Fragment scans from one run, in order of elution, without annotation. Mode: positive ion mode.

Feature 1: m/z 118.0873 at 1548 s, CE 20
118.0901  100

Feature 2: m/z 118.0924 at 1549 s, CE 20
118.0910  100

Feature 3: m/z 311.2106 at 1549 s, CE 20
311.2079  100

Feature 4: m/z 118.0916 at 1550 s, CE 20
118.0905  100

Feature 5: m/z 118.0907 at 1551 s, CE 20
118.0915  100

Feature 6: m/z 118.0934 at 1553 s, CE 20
118.0906  100

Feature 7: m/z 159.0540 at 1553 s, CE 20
98.9788  100

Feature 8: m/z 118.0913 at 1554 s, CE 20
118.0905  100

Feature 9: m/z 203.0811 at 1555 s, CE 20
119.0235  100

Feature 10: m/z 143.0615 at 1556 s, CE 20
83.0254  100

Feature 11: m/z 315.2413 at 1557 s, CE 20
315.2400  100

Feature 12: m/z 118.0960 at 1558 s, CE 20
118.0903  100

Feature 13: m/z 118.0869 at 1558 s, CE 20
118.0907  100

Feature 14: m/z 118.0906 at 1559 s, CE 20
118.0904  100

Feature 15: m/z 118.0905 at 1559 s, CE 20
118.0909  100

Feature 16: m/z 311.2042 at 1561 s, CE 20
311.2067  100

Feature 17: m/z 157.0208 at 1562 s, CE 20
98.9796  100

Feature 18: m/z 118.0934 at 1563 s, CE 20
118.0909  100

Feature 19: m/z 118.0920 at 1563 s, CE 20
118.0905  100

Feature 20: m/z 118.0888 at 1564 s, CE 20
118.0899  100

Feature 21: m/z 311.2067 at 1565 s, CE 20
311.2071  100

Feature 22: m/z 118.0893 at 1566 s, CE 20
118.0906  100

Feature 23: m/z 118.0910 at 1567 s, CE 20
118.0911  100

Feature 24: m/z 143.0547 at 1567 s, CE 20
83.0252  100

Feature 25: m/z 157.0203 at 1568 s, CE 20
98.9795  100

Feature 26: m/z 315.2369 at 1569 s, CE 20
315.2408  100

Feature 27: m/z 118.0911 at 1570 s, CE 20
118.0908  100

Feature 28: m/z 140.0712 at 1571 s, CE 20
83.0248  100

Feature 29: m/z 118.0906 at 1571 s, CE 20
118.0910  100

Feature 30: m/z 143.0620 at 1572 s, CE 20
83.0252  100

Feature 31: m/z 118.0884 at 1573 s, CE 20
118.0908  100

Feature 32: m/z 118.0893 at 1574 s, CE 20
118.0919  100

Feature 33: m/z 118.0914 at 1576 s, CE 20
118.0908  100

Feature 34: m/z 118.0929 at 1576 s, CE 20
118.0917  100

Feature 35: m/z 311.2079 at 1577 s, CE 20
311.2099  100

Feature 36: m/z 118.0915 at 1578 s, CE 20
118.0903  100

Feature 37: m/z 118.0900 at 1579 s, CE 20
118.0907  100

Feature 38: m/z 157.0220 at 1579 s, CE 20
98.9795  100

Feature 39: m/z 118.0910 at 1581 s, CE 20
118.0907  100

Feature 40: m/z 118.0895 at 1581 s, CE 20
118.0905  100

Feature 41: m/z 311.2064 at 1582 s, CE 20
311.2067  100

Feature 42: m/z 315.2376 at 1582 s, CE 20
193.1262  59; 315.2367  100

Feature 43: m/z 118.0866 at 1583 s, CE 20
118.0910  100

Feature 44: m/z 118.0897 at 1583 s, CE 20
118.0898  100

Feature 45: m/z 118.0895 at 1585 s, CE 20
118.0924  100

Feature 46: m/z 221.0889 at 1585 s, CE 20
98.9796  100

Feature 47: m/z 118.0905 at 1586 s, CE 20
118.0909  100

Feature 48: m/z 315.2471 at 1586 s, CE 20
315.2392  100

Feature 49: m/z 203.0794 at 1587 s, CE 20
101.0130  100; 119.0238  83

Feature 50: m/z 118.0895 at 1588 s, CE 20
118.0911  100

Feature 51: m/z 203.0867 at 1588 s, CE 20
101.0117  100; 119.0238  77; 137.0334  85

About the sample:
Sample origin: Homo sapiens
MS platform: Bruker Impact II QqTOF
Sample: method: HILIC; SeQuant ZIC-pHILIC Column; Bruker Impact II QqTOF; material: serum; clinical group: compensated NAFLD-related cirrhosis; chromatography: HILIC; SeQuant ZIC-pHILIC Column
Study: Cirrhosis-related metabolomics study
